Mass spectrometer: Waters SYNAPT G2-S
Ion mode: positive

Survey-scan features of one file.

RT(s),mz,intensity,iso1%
205,609.187,8.8e3,-
205,302.133,6.9e3,-
205,286.139,5.5e3,-
205,300.145,5.3e3,32
205,610.181,4.4e3,58
205,457.268,3.8e3,-
205,340.089,3.5e3,-
205,241.048,3.4e3,-
205,234.133,3.4e3,-
205,144.102,2.7e3,-
205,148.097,2.6e3,-
205,593.214,2.0e3,-
205,410.165,1.6e3,-
205,304.077,1.4e3,-
205,610.262,1.3e3,-
205,171.077,1.3e3,-
206,217.070,9.2e3,-
206,425.094,6.3e3,-
206,199.060,4.9e3,-
206,692.206,4.0e3,-
206,275.159,3.1e3,-
206,445.119,2.4e3,-
206,533.236,2.1e3,-
206,340.196,2.0e3,-
206,337.089,1.4e3,-
206,186.112,1.2e3,-
207,393.167,5.8e3,30
207,242.089,5.2e3,-
207,196.117,5.0e3,-
207,256.092,4.6e3,-
207,260.073,4.4e3,-
207,175.071,4.0e3,-
207,397.053,2.8e3,-
207,1097.232,2.7e3,66
207,376.120,2.5e3,-
207,376.194,2.5e3,-
207,409.279,2.2e3,-
207,255.133,1.9e3,-
207,314.003,1.9e3,-
207,220.081,1.7e3,-
207,458.333,1.6e3,-
207,226.116,1.5e3,-
207,367.062,1.3e3,-
208,347.083,8.0e3,-
208,299.170,7.8e3,-
208,404.093,6.4e3,-
208,364.119,5.5e3,-
208,446.133,5.0e3,30
208,282.119,4.7e3,-
208,244.165,4.6e3,-
208,299.109,4.5e3,-
208,259.139,4.5e3,-
208,759.218,4.4e3,-
208,875.355,4.3e3,-
208,381.249,4.1e3,-
208,685.199,4.0e3,-
208,297.094,3.5e3,23
208,292.138,3.5e3,-
208,913.310,3.4e3,-
208,552.187,3.2e3,-
208,676.234,3.0e3,-
208,517.170,3.0e3,38
208,507.232,2.9e3,-
208,318.104,2.5e3,-
208,451.130,2.4e3,-
208,422.211,2.3e3,-
208,331.109,2.2e3,-
208,897.338,2.2e3,-
208,343.170,1.8e3,-
208,588.207,1.8e3,-
208,251.099,1.7e3,-
208,322.131,1.6e3,-
208,246.079,1.6e3,-
208,267.073,1.5e3,-
208,544.170,1.4e3,-
208,156.042,1.2e3,-
208,615.207,1.1e3,-
208,305.155,1.1e3,-
209,209.128,9.0e3,-
209,252.072,8.3e3,-
209,320.169,7.4e3,-
209,379.083,7.2e3,-
209,132.066,5.2e3,-
209,382.134,3.9e3,-
209,252.106,3.6e3,-
209,921.284,3.4e3,48
209,686.198,3.3e3,49
209,337.160,3.3e3,-
209,269.073,3.2e3,-
209,422.068,2.2e3,-
209,247.091,2.1e3,-
209,450.146,2.0e3,-
209,431.390,1.6e3,-
209,264.089,1.4e3,-
209,625.182,1.4e3,-
209,329.045,1.2e3,-
209,251.175,1.1e3,-
209,423.214,1.1e3,-
210,145.049,9.3e3,-
210,230.138,7.5e3,-
210,205.052,6.0e3,-
210,222.079,5.9e3,-
210,378.210,4.8e3,-
210,433.012,3.3e3,-
210,336.006,3.1e3,-
210,417.038,3.1e3,-
210,914.246,2.9e3,-
210,205.082,2.3e3,-
210,268.164,2.1e3,-
210,127.039,1.8e3,-
210,310.098,1.5e3,-
210,512.412,8.4e2,-
211,494.145,5.7e3,-
211,288.118,5.1e3,-
211,760.216,3.6e3,50
211,350.179,2.9e3,-
211,655.273,2.4e3,-
211,270.107,1.6e3,-
211,320.073,1.5e3,-
211,389.394,9.0e2,-
211,283.262,8.7e2,-
212,279.169,6.6e3,-
212,684.199,5.8e3,-
212,439.140,4.6e3,-
212,360.210,3.8e3,-
212,358.195,3.8e3,-
212,486.253,2.9e3,-
212,527.135,2.7e3,-
212,284.083,2.3e3,-
212,235.092,2.3e3,-
212,217.081,2.1e3,-
212,420.108,1.8e3,-
212,245.149,1.7e3,-
212,359.200,1.6e3,-
212,219.145,1.5e3,-
212,401.060,1.3e3,-
212,376.168,1.2e3,-
212,140.002,1.0e3,-
212,247.164,1.0e3,-
213,675.241,8.5e3,34
213,184.108,7.9e3,-
213,513.119,5.2e3,-
213,326.074,4.9e3,-
213,231.097,4.7e3,-
213,336.138,4.2e3,-
213,479.203,4.2e3,-
213,397.071,4.0e3,-
213,151.983,3.9e3,-
213,243.027,3.1e3,-
213,751.153,3.0e3,-
213,735.178,2.6e3,-
213,513.209,2.6e3,-
213,595.315,2.1e3,-
213,639.160,1.9e3,-
213,263.158,1.7e3,-
213,329.155,1.5e3,-
213,362.154,1.5e3,-
213,288.165,1.3e3,-
213,356.115,9.3e2,-
214,191.066,6.8e3,-
214,317.109,4.6e3,-
214,272.171,3.4e3,-
214,243.133,3.2e3,-
214,429.237,2.5e3,-
214,213.048,2.1e3,-
214,145.061,1.8e3,-
214,906.254,1.2e3,-
214,724.219,8.2e2,-
215,291.154,9.1e3,-
215,167.034,9.0e3,-
215,197.044,8.7e3,-
215,271.103,8.4e3,-
215,121.028,6.4e3,-
215,289.149,6.3e3,-
215,179.033,6.1e3,-
215,232.081,5.2e3,-
215,151.039,5.0e3,-
215,214.070,4.8e3,-
215,318.128,4.6e3,-
215,309.164,4.0e3,-
215,215.054,3.9e3,-
215,413.174,3.7e3,-
215,466.130,3.5e3,-
215,238.070,3.2e3,-
215,412.190,2.5e3,-
215,381.165,2.3e3,-
215,166.050,2.3e3,-
215,283.090,2.2e3,-
215,178.050,2.1e3,-
215,172.060,1.8e3,-
215,213.123,1.8e3,-
215,332.140,1.6e3,-
215,226.071,1.5e3,-
215,154.049,1.4e3,-
215,722.502,1.2e3,-
215,197.092,1.1e3,-
215,419.312,9.9e2,-
216,420.160,9.6e3,-
216,384.147,9.1e3,-
216,485.134,8.9e3,20
216,412.144,8.0e3,-
216,428.173,6.8e3,-
216,310.111,5.5e3,-
216,567.310,5.4e3,-
216,204.086,4.9e3,-
216,225.086,4.6e3,-
216,196.060,4.5e3,-
216,451.165,3.6e3,-
216,300.117,3.3e3,-
216,340.098,3.0e3,-
216,348.068,2.8e3,-
216,762.865,2.4e3,87
216,168.065,2.3e3,-
216,692.368,2.3e3,-
216,246.096,2.2e3,-
216,126.055,1.9e3,-
216,150.055,1.8e3,-
216,470.141,1.8e3,-
216,309.128,1.8e3,-
216,273.106,1.5e3,-
216,198.076,1.5e3,-
216,520.329,1.1e3,-
216,136.039,1.1e3,-
216,208.060,1.0e3,-
216,120.011,9.5e2,-
217,240.231,8.7e3,-
217,768.244,7.0e3,43
217,138.055,6.8e3,-
217,319.123,5.8e3,-
217,248.088,4.7e3,-
217,766.263,4.4e3,-
217,268.262,4.1e3,-
217,822.326,4.0e3,-
217,232.027,3.9e3,-
217,325.158,3.1e3,-
217,130.050,3.1e3,-
217,140.016,2.9e3,-
217,144.065,2.8e3,-
217,347.090,2.8e3,-
217,299.135,2.6e3,-
217,258.053,2.6e3,-
217,158.027,2.4e3,-
217,675.198,2.4e3,-
217,339.091,2.4e3,-
217,244.092,2.3e3,-
217,203.066,2.1e3,-
217,344.297,1.9e3,-
217,166.086,1.9e3,-
217,357.079,1.8e3,-
217,296.293,1.6e3,-
217,367.061,1.3e3,-
217,468.387,1.3e3,-
217,332.099,1.3e3,-
217,233.149,1.2e3,-
217,322.236,1.1e3,-
217,363.307,1.1e3,-
217,328.319,1.0e3,-
217,461.148,9.1e2,-
217,992.737,8.8e2,-
218,543.129,6.1e3,25
218,469.200,4.5e3,-
218,527.155,3.4e3,-
218,385.072,1.9e3,-
219,351.211,5.8e3,-
219,499.112,4.7e3,-
219,482.195,4.0e3,-
219,126.103,2.8e3,-
219,266.068,2.3e3,-
219,307.041,1.8e3,-
219,333.252,8.3e2,-
220,250.092,8.3e3,-
220,343.052,4.0e3,-
220,273.118,3.5e3,-
220,598.133,2.8e3,-
220,203.525,2.5e3,-
220,327.077,2.4e3,-
220,307.149,2.0e3,-
220,186.123,1.9e3,-
220,136.061,1.7e3,-
220,159.160,1.5e3,-
221,277.138,9.6e3,-
221,469.103,9.1e3,-
221,329.037,8.5e3,-
221,313.062,5.5e3,-
221,298.095,5.3e3,28
221,319.160,4.7e3,-
221,275.159,3.7e3,-
221,780.261,1.7e3,-
221,355.062,1.4e3,-
221,582.163,1.0e3,-
221,335.339,9.8e2,-
222,219.133,8.2e3,-
222,318.176,5.7e3,-
222,204.032,5.5e3,-
222,248.146,5.3e3,-
222,442.092,4.9e3,-
222,749.277,4.6e3,-
222,234.907,4.0e3,-
222,210.075,3.6e3,-
222,259.128,3.1e3,-
222,804.209,3.0e3,-
222,375.153,2.9e3,-
222,1059.276,2.9e3,65
222,264.119,2.9e3,-
222,308.108,2.5e3,-
222,560.178,2.5e3,-
222,787.232,2.5e3,-
222,788.237,2.4e3,73
222,312.252,1.9e3,-
222,357.120,1.9e3,-
222,794.259,1.8e3,57
222,340.149,1.8e3,-
222,252.917,1.8e3,-
222,344.314,1.5e3,-
222,771.256,1.4e3,-
222,400.251,1.1e3,-
222,325.210,1.0e3,-
222,180.102,9.1e2,-
222,445.288,8.6e2,-
222,401.178,8.0e2,-
223,263.123,8.4e3,-
223,332.883,6.6e3,-
223,657.230,6.2e3,-
223,766.263,6.0e3,49
223,288.252,4.4e3,-
223,245.112,4.3e3,-
223,227.102,4.2e3,-
223,443.146,4.2e3,-
223,822.326,4.1e3,49
223,307.225,4.0e3,-
223,256.927,3.9e3,-
223,359.143,3.5e3,-
223,306.241,3.3e3,-
223,200.997,3.1e3,-
223,375.196,2.9e3,-
223,341.133,2.7e3,-
223,316.283,2.6e3,-
223,377.153,2.6e3,-
223,264.106,2.3e3,-
223,399.248,2.3e3,-
223,209.092,2.0e3,-
223,345.273,1.7e3,-
223,322.137,1.6e3,-
223,158.951,1.5e3,-
223,380.114,1.2e3,-
223,244.128,1.2e3,-
223,270.241,1.2e3,-
223,372.344,9.5e2,-
223,663.449,9.5e2,-
223,672.404,8.9e2,-
223,349.180,7.6e2,-
223,848.509,7.1e2,-
223,584.354,7.0e2,-
225,453.159,9.5e3,-
225,258.109,8.2e3,11
225,130.086,6.8e3,-
225,343.293,6.4e3,-
225,281.169,5.4e3,-
225,304.160,5.1e3,-
225,176.961,4.1e3,-
225,725.210,3.9e3,75
225,243.108,3.8e3,-
225,371.324,3.7e3,34
225,333.139,3.2e3,-
225,409.163,3.2e3,-
225,948.325,2.6e3,-
225,326.115,2.0e3,-
225,324.251,1.8e3,-
225,831.219,1.6e3,-
225,304.225,1.5e3,-
225,238.154,1.3e3,-
225,489.314,1.1e3,-
225,432.277,1.1e3,-
225,612.179,1.0e3,-
225,132.102,9.9e2,-
225,236.927,9.4e2,-
225,374.324,8.1e2,-
225,415.251,7.6e2,-
226,211.143,5.5e3,-
226,325.158,4.5e3,-
226,358.366,4.3e3,26
226,501.128,4.2e3,-
226,305.143,4.0e3,-
226,320.107,3.6e3,32
226,780.249,3.5e3,34
226,258.278,3.3e3,-
226,922.414,2.9e3,-
226,738.232,2.8e3,45
226,300.288,2.4e3,-
226,544.231,2.3e3,-
226,399.356,2.1e3,-
226,721.498,1.5e3,-
226,283.174,1.4e3,-
226,541.260,9.7e2,-
226,314.340,6.7e2,-
227,1117.327,5.8e3,63
227,233.123,5.1e3,-
227,249.070,4.8e3,-
227,272.257,3.4e3,25
227,779.258,2.6e3,-
